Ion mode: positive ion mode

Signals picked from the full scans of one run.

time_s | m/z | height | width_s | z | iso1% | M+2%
375 | 159.965 | 1.6e1 | 4 | - | - | -
375 | 139.979 | 1.4e1 | 4 | - | - | -
376 | 156.976 | 2.0e1 | 4 | - | - | -
376 | 117.937 | 1.2e1 | 6 | - | - | -
378 | 179.145 | 3.8e1 | 5 | - | - | -
378 | 433.127 | 1.2e1 | 4 | - | - | -
379 | 169.977 | 2.4e1 | 7 | - | - | -
379 | 161.131 | 1.9e1 | 4 | - | - | -
380 | 413.147 | 1.1e1 | 3 | - | - | -
380 | 186.953 | 6.1e1 | 4 | - | - | -
380 | 115.965 | 2.7e1 | 7 | - | - | -
380 | 110.017 | 2.2e1 | 6 | - | - | -
380 | 111.522 | 1.3e1 | 7 | - | - | -
381 | 669.179 | 2.9e1 | 4 | - | - | -
381 | 114.971 | 1.7e1 | 4 | - | - | -
381 | 139.986 | 1.7e1 | 4 | - | - | -
382 | 478.155 | 3.5e1 | 3 | - | - | -
382 | 479.152 | 1.6e1 | 6 | - | - | -
383 | 143.961 | 1.5e1 | 9 | - | - | -
383 | 112.958 | 2.2e1 | 7 | - | - | -
383 | 171.990 | 1.9e1 | 5 | - | - | -
385 | 547.280 | 3.1e1 | 4 | - | - | -
385 | 139.988 | 2.3e1 | 6 | - | - | -
385 | 142.960 | 1.4e1 | 4 | - | - | -
385 | 171.993 | 1.9e1 | 9 | - | - | -
386 | 112.962 | 2.4e1 | 4 | - | - | -
386 | 113.015 | 1.2e1 | 4 | - | - | -
387 | 114.971 | 1.3e1 | 3 | - | - | -
387 | 147.965 | 1.0e1 | 3 | - | - | -
387 | 143.956 | 1.0e1 | 5 | - | - | -
388 | 112.015 | 5.4e1 | 28 | - | - | -
388 | 145.932 | 1.9e1 | 9 | - | - | -
389 | 419.096 | 2.5e1 | 5 | - | - | -
389 | 186.958 | 6.5e1 | 12 | - | - | -
390 | 139.984 | 2.1e1 | 5 | - | - | -
392 | 143.959 | 2.0e1 | 9 | - | - | -
392 | 779.219 | 1.1e1 | 4 | - | - | -
393 | 137.989 | 1.2e1 | 3 | - | - | -
394 | 171.991 | 2.4e1 | 5 | - | - | -
394 | 182.977 | 2.3e1 | 2 | - | - | -
394 | 114.966 | 1.6e1 | 4 | - | - | -
395 | 115.967 | 2.3e1 | 7 | - | - | -
395 | 156.971 | 1.8e1 | 7 | - | - | -
397 | 186.960 | 6.2e1 | 5 | - | - | -
397 | 315.224 | 2.2e1 | 3 | - | - | -
397 | 111.517 | 1.4e1 | 4 | - | - | -
397 | 100.507 | 2.1e1 | 6 | - | - | -
397 | 550.301 | 1.2e1 | 3 | - | - | -
399 | 241.888 | 1.9e1 | 5 | - | - | -
399 | 158.005 | 1.1e1 | 8 | - | - | -
400 | 143.955 | 1.9e1 | 7 | - | - | -
400 | 112.958 | 1.9e1 | 5 | - | - | -
400 | 114.968 | 1.5e1 | 8 | - | - | -
402 | 111.984 | 3.9e1 | 19 | - | - | -
402 | 112.962 | 2.0e1 | 2 | - | - | -
403 | 139.986 | 2.0e1 | 9 | - | - | -
403 | 186.959 | 6.3e1 | 5 | - | - | -
406 | 115.964 | 2.9e1 | 8 | - | - | -
406 | 143.958 | 1.7e1 | 5 | - | - | -
406 | 115.969 | 2.6e1 | 5 | - | - | -
407 | 171.992 | 2.4e1 | 13 | - | - | -
407 | 169.977 | 2.7e1 | 16 | - | - | -
408 | 111.984 | 3.2e1 | 7 | - | - | -
408 | 143.964 | 1.8e1 | 5 | - | - | -
408 | 114.971 | 1.6e1 | 6 | - | - | -
409 | 145.932 | 2.5e1 | 8 | - | - | -
409 | 117.938 | 1.5e1 | 4 | - | - | -
409 | 112.959 | 2.5e1 | 8 | - | - | -
410 | 157.999 | 1.4e1 | 8 | - | - | -
411 | 100.508 | 2.4e1 | 28 | - | - | -
411 | 156.973 | 2.1e1 | 8 | - | - | -
412 | 159.968 | 2.1e1 | 8 | - | - | -
414 | 271.195 | 1.1e1 | 3 | - | - | -
415 | 184.986 | 1.6e1 | 4 | - | - | -
415 | 154.987 | 2.5e1 | 9 | - | - | -
415 | 117.962 | 1.6e1 | 5 | - | - | -
415 | 102.094 | 1.0e1 | 4 | - | - | -
416 | 169.976 | 2.1e1 | 3 | - | - | -
416 | 112.955 | 1.4e1 | 4 | - | - | -
417 | 139.985 | 2.7e1 | 8 | - | - | -
417 | 158.007 | 1.1e1 | 8 | - | - | -
418 | 143.963 | 1.7e1 | 4 | - | - | -
418 | 156.961 | 1.2e1 | 5 | - | - | -
418 | 111.985 | 3.6e1 | 7 | - | - | -
419 | 599.298 | 3.8e1 | 3 | - | - | -
419 | 236.940 | 1.2e1 | 8 | - | - | -
420 | 159.965 | 2.2e1 | 5 | - | - | -
420 | 114.965 | 1.6e1 | 4 | - | - | -
420 | 182.979 | 2.7e1 | 6 | - | - | -
420 | 169.978 | 2.4e1 | 11 | - | - | -
420 | 159.971 | 1.7e1 | 5 | - | - | -
421 | 557.177 | 1.2e1 | 3 | - | - | -
421 | 497.143 | 3.2e1 | 3 | - | - | -
422 | 115.966 | 2.6e1 | 9 | - | - | -
422 | 145.927 | 1.5e1 | 6 | - | - | -
422 | 111.982 | 3.8e1 | 3 | - | - | -
423 | 158.001 | 1.1e1 | 6 | - | - | -
426 | 171.992 | 2.2e1 | 8 | - | - | -
426 | 241.889 | 2.0e1 | 7 | - | - | -
427 | 111.522 | 1.4e1 | 4 | - | - | -
427 | 126.955 | 1.4e1 | 4 | - | - | -
428 | 111.986 | 2.8e1 | 3 | - | - | -
429 | 360.277 | 3.7e1 | 2 | - | - | -
429 | 149.133 | 3.3e1 | 3 | - | - | -
429 | 117.940 | 1.2e1 | 9 | - | - | -
429 | 177.128 | 1.8e1 | 4 | - | - | -
429 | 112.956 | 1.7e1 | 8 | - | - | -
429 | 133.105 | 1.1e1 | 3 | - | - | -
430 | 257.191 | 2.5e1 | 4 | - | - | -
430 | 141.959 | 5.7e1 | 6 | - | - | -
430 | 171.995 | 1.9e1 | 5 | - | - | -
430 | 384.156 | 1.1e1 | 3 | - | - | -
431 | 184.984 | 1.4e1 | 6 | - | - | -
432 | 145.930 | 2.3e1 | 8 | - | - | -
432 | 303.885 | 1.4e1 | 6 | - | - | -
432 | 115.963 | 2.6e1 | 6 | - | - | -
432 | 100.509 | 2.0e1 | 9 | - | - | -
432 | 598.306 | 1.2e1 | 4 | - | - | -
433 | 171.992 | 2.5e1 | 4 | - | - | -
434 | 111.519 | 1.3e1 | 6 | - | - | -
435 | 114.973 | 1.4e1 | 6 | - | - | -
436 | 241.888 | 2.7e1 | 6 | - | - | -
436 | 131.971 | 1.0e1 | 6 | - | - | -
437 | 112.956 | 2.1e1 | 3 | - | - | -
438 | 145.934 | 2.1e1 | 4 | - | - | -
438 | 111.984 | 4.0e1 | 24 | - | - | -
438 | 126.960 | 1.5e1 | 5 | - | - | -
439 | 117.937 | 1.4e1 | 8 | - | - | -
440 | 143.961 | 2.1e1 | 16 | - | - | -
440 | 114.966 | 1.4e1 | 5 | - | - | -
441 | 184.981 | 1.9e1 | 4 | - | - | -
442 | 112.519 | 1.3e1 | 5 | - | - | -
444 | 140.997 | 1.2e1 | 9 | - | - | -
445 | 159.966 | 2.0e1 | 3 | - | - | -
446 | 126.958 | 1.6e1 | 3 | - | - | -
447 | 241.887 | 2.1e1 | 3 | - | - | -
448 | 114.973 | 1.6e1 | 3 | - | - | -
448 | 112.522 | 1.1e1 | 6 | - | - | -
449 | 171.990 | 2.4e1 | 4 | - | - | -
449 | 115.967 | 3.1e1 | 23 | - | - | -
449 | 112.959 | 2.6e1 | 11 | - | - | -
450 | 165.127 | 3.0e1 | 5 | - | - | -
450 | 171.994 | 2.3e1 | 12 | - | - | -
451 | 147.118 | 2.5e1 | 4 | - | - | -
451 | 258.889 | 2.1e1 | 8 | - | - | -
451 | 169.980 | 2.4e1 | 4 | - | - | -
452 | 140.998 | 1.3e1 | 6 | - | - | -
452 | 153.971 | 1.2e1 | 2 | - | - | -
455 | 715.395 | 4.8e1 | 4 | - | - | -
455 | 149.131 | 3.7e1 | 4 | - | - | -
455 | 385.169 | 6.5e1 | 5 | 1 | 23 | -
455 | 149.133 | 4.4e1 | 5 | - | - | -
455 | 115.967 | 3.0e1 | 25 | - | - | -
455 | 367.156 | 2.7e1 | 5 | - | - | -
457 | 241.889 | 2.2e1 | 5 | - | - | -
457 | 165.125 | 1.0e1 | 3 | - | - | -
458 | 159.964 | 1.9e1 | 6 | - | - | -
458 | 114.972 | 1.3e1 | 4 | - | - | -
458 | 111.985 | 3.6e1 | 6 | - | - | -
458 | 126.959 | 1.1e1 | 7 | - | - | -
459 | 111.981 | 3.3e1 | 7 | - | - | -
459 | 100.508 | 2.4e1 | 26 | - | - | -
460 | 154.990 | 2.0e1 | 3 | - | - | -
461 | 162.133 | 3.3e1 | 7 | - | - | -
461 | 133.102 | 2.8e1 | 5 | - | - | -
461 | 121.099 | 2.0e1 | 3 | - | - | -
461 | 236.072 | 1.0e1 | 4 | - | - | -
461 | 227.125 | 2.8e1 | 2 | - | - | -
461 | 141.977 | 2.0e1 | 4 | - | - | -
461 | 114.969 | 1.5e1 | 3 | - | - | -
461 | 105.071 | 1.5e1 | 5 | - | - | -
462 | 310.098 | 2.1e1 | 5 | - | - | -
462 | 119.083 | 2.4e1 | 3 | - | - | -
462 | 198.153 | 1.4e1 | 4 | - | - | -
463 | 112.519 | 1.2e1 | 4 | - | - | -
463 | 111.518 | 1.3e1 | 9 | - | - | -
465 | 186.957 | 6.6e1 | 5 | - | - | -
465 | 141.956 | 5.6e1 | 7 | - | - | -
465 | 143.961 | 2.4e1 | 11 | - | - | -
465 | 145.930 | 1.6e1 | 6 | - | - | -
466 | 115.963 | 2.1e1 | 11 | - | - | -
467 | 154.992 | 2.4e1 | 6 | - | - | -
468 | 139.988 | 2.2e1 | 14 | - | - | -
468 | 303.884 | 1.9e1 | 4 | - | - | -
468 | 159.968 | 2.0e1 | 3 | - | - | -
469 | 142.970 | 1.1e1 | 7 | - | - | -
470 | 165.989 | 1.1e1 | 3 | - | - | -
471 | 112.958 | 2.3e1 | 9 | - | - | -
471 | 117.937 | 1.7e1 | 3 | - | - | -
471 | 149.949 | 1.5e1 | 6 | - | - | -
472 | 258.886 | 1.8e1 | 2 | - | - | -
472 | 111.984 | 3.7e1 | 13 | - | - | -
474 | 680.259 | 1.9e1 | 4 | - | - | -
474 | 145.937 | 2.5e1 | 4 | - | - | -
474 | 171.989 | 2.3e1 | 6 | - | - | -
475 | 684.281 | 2.1e1 | 4 | - | - | -
475 | 602.358 | 2.6e1 | 7 | - | - | -
475 | 682.257 | 1.7e1 | 3 | - | - | -
476 | 301.255 | 6.3e1 | 7 | - | - | -
476 | 568.328 | 3.3e1 | 4 | - | - | -
